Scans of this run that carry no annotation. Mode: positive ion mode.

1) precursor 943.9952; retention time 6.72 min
strong (>30%): 943.9874
medium (5-30%): 930.5881 909.4237 737.0140 696.1207 597.8886 380.8557 282.8367 255.1399 231.1248
weak (<5%): 593.2282 560.5092

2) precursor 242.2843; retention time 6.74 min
strong (>30%): 242.2845
weak (<5%): 114.1239

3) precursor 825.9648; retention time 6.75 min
strong (>30%): 711.9493 693.9456 677.9799 674.9459 653.8269 581.9233 580.9464 551.5015 507.3151 494.0671 475.2608 437.1927 427.9324 362.9021 262.8875 247.8741 245.8884 245.8553
medium (5-30%): 789.9808 782.9556 770.9820

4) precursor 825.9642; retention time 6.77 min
strong (>30%): 825.9578
medium (5-30%): 824.3587 823.0298 805.0914 713.9734 698.3937 694.9680 677.9782 582.9317 563.9156 562.9227 471.9245 467.9059 447.9052 419.9094 358.8901 357.9097 346.9160 275.9308 264.8234 245.8836 208.8536 166.9169
weak (<5%): 245.9326

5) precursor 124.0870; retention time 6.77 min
strong (>30%): 124.0871
medium (5-30%): 105.0679

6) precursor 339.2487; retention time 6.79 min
strong (>30%): 116.9956 93.8124

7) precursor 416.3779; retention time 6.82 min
strong (>30%): 416.3752
medium (5-30%): 311.2948 196.8751 114.0910
weak (<5%): 414.3501 311.2083 287.2059

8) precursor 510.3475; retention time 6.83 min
strong (>30%): 510.3445 311.2932
medium (5-30%): 430.3909 312.2924 311.2589
weak (<5%): 463.0290 455.2083 443.3112 431.3608 431.2278 430.3440 409.2064 377.0785 342.3583 340.9781 332.7761 313.2978 245.0853 244.0830 164.1274 107.0851 95.0865

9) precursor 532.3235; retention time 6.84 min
strong (>30%): 532.3293 311.2955
medium (5-30%): 515.3618 498.2914 408.3339 381.2779 341.2153 335.3194 312.2943 311.2430 102.0944

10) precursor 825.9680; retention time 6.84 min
strong (>30%): 825.9625
medium (5-30%): 822.0323 790.0030 767.4845 723.3911 707.3685 695.9472 583.8757 581.9396 580.9627 580.8580 565.5280 563.9210 533.3355 532.3389 497.2174 469.9030 358.8786 356.8986 337.8907 335.1162 333.9530 243.0567 229.9165 204.9552 203.9164
weak (<5%): 581.5787

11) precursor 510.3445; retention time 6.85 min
strong (>30%): 510.3450 311.2931
medium (5-30%): 430.3951 312.2947
weak (<5%): 507.0845 482.3647 453.2148 453.1754 451.0314 431.3869 425.9131 398.1605 320.7904 313.2958 312.9901 311.3396 310.1937 200.0461 200.0241 164.9306 164.1331 164.1112 163.1435

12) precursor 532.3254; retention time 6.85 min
strong (>30%): 532.3256 311.2933
medium (5-30%): 527.8387 408.3463 368.3425 345.2327 313.3053 312.2996 311.2470 222.0328 103.0942 102.0928
weak (<5%): 527.5664 408.6502 313.3886 147.0028

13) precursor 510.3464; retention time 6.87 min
strong (>30%): 510.3467 311.2954
medium (5-30%): 312.2958
weak (<5%): 507.4299 501.9975 454.2195 453.1666 440.9980 431.3891 430.3925 430.3611 313.2960 311.2189 269.8260 266.1315 245.0787 244.0833 209.9854 200.0554 177.1124 112.9198

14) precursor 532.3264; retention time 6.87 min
strong (>30%): 532.3240 311.2948
medium (5-30%): 515.2382 412.3560 408.3537 312.3016 225.8811 123.1120 107.0972 103.0955
weak (<5%): 488.3044 409.3582 330.9177

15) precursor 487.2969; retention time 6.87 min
strong (>30%): 432.2355 431.2304 376.1750 375.1747 319.1147 263.0474
medium (5-30%): 431.1631 393.1786 377.1725 375.1268 328.0431 281.0555 277.0441 274.1653 271.1228 264.0446
weak (<5%): 430.1275 376.6536 376.1154

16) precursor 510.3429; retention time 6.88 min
strong (>30%): 510.3443 312.3003 311.2931
medium (5-30%): 473.1652 430.3908 313.3049 312.2501 311.2302 133.0965 107.0832
weak (<5%): 508.5442 505.4048 453.2153 307.2581

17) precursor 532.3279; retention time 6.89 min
strong (>30%): 532.3220 311.2959
medium (5-30%): 488.2923 408.3611 375.1981 355.6645 319.1024 312.2943 239.0984 222.0455 189.0454 164.9161 146.9744 102.0944

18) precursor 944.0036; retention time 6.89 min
strong (>30%): 905.0164 643.1351 531.2667 430.3912
medium (5-30%): 904.3038 904.2404 862.0967 659.7918 589.2385 371.1919 299.2172

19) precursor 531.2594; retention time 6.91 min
strong (>30%): 531.2598
medium (5-30%): 508.2621 488.2864 487.3470 487.2911 463.0548 432.2380 386.8545 321.0952 311.2907
weak (<5%): 454.3278 413.1923

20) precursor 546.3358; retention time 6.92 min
strong (>30%): 487.2970 375.1642 319.1096 263.0465
medium (5-30%): 488.7737 488.2816 487.2429 431.2666 431.2202 430.1997 412.8575 394.1882 376.1679 372.1564 352.8961 343.9601 324.9278 320.1172 133.0605
weak (<5%): 432.0995 431.6833

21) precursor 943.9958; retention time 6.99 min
strong (>30%): 943.9928
medium (5-30%): 856.5403 536.0887 531.2472 502.8435 287.1770 257.0176
weak (<5%): 278.8508

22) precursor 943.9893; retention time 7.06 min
strong (>30%): 861.9464 772.9291 765.8342 691.7798 599.2955 529.2345 465.2027 433.2455 355.2668 322.8234 272.0190

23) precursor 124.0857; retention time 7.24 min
strong (>30%): 124.0872
medium (5-30%): 124.0377
weak (<5%): 124.1859

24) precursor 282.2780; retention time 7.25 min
strong (>30%): 265.2438 248.2416 247.2421 243.2262 225.2178 209.1979 165.9183 164.9907 128.1106 125.1332 123.1161 97.0991

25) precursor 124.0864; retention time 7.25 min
strong (>30%): 124.0873
medium (5-30%): 124.0380 123.0814 123.0558

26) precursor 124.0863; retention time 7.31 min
strong (>30%): 124.0855 124.0336
weak (<5%): 124.2628

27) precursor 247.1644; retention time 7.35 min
strong (>30%): 124.0873
medium (5-30%): 206.1329 189.1116 181.0116 125.0901

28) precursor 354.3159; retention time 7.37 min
strong (>30%): 354.3171 331.3036
medium (5-30%): 333.2992 313.2919 167.1110 149.0994 99.0600

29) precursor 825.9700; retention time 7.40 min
strong (>30%): 825.9592 449.9218
medium (5-30%): 822.0203 809.0504 789.9866 768.4813 693.9570 583.9221 581.9333 580.9388 551.4982 524.2130 472.9112 470.7216 469.9455 467.9210 447.9103 431.9444 380.8801 379.9071 337.8987 335.8666 315.8857 298.9225 270.9413 264.8860 247.8884

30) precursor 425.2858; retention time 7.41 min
strong (>30%): 425.2875
medium (5-30%): 342.1429 241.1229 157.0437 87.0387
weak (<5%): 195.1178

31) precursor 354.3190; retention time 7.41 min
strong (>30%): 331.3015
medium (5-30%): 332.2921 313.2920 313.1089 230.1419 216.9144 97.0481
weak (<5%): 319.2767

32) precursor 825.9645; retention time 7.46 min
strong (>30%): 825.9694
medium (5-30%): 823.0268 822.0384 805.9844 779.7532 708.9850 594.9797 581.9321 561.9343 559.9212 557.8799 470.9419 468.9231 451.8991 449.9229 448.9266 403.2467 401.2125 360.8872 337.8896 337.2149 321.9301 307.9318 263.9148 248.9168 247.8777 246.9987 228.9742 212.9210
weak (<5%): 755.1328 316.9127

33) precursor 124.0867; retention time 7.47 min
strong (>30%): 124.0870
medium (5-30%): 124.0353
weak (<5%): 124.0564

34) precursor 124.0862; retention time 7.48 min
strong (>30%): 124.0868
medium (5-30%): 124.0365
weak (<5%): 124.5303 123.0867

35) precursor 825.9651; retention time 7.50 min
strong (>30%): 825.9688
medium (5-30%): 823.5790 822.0098 768.4344 766.4036 758.0595 743.5461 695.3918 693.9425 693.8980 671.1292 639.2381 613.8536 602.9694 588.5914 581.9684 578.9929 574.1849 559.9396 552.4725 551.5031 545.9387 483.2369 476.9391 428.0820 416.9529 375.8762 304.9961 274.9645 271.1978 261.1543 248.9047 245.8914 243.8947 226.0775 176.0431

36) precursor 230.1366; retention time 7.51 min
strong (>30%): 230.1377
medium (5-30%): 148.0874

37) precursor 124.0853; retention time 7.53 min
strong (>30%): 124.0857
medium (5-30%): 124.2641 124.0408 123.1154

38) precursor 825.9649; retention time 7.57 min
strong (>30%): 825.9606
medium (5-30%): 824.0272 822.7566 822.0200 760.0092 712.4453 698.9750 695.9373 693.9572 693.9114 655.9692 606.9811 583.9225 579.9659 565.9775 492.2177 475.2443 465.7904 450.9013 447.9188 429.2501 358.9010 337.9151 335.9045 334.2800 318.9355 265.8894 263.9039 248.8901 247.9362

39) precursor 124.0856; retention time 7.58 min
strong (>30%): 124.0861
medium (5-30%): 123.0762

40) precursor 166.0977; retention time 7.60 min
strong (>30%): 166.0980
weak (<5%): 166.4156

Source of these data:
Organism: Staphylococcus aureus
Instrument: maXis
Preparation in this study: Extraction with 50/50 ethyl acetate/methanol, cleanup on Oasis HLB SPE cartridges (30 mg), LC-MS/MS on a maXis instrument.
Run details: extract: ethyl acetate/methanol 50/50, SPE Oasis HLB; clinical group: atopic dermatitis; material: bacterial isolate extract
Project: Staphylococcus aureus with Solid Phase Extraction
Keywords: metabolomics, LC-MS
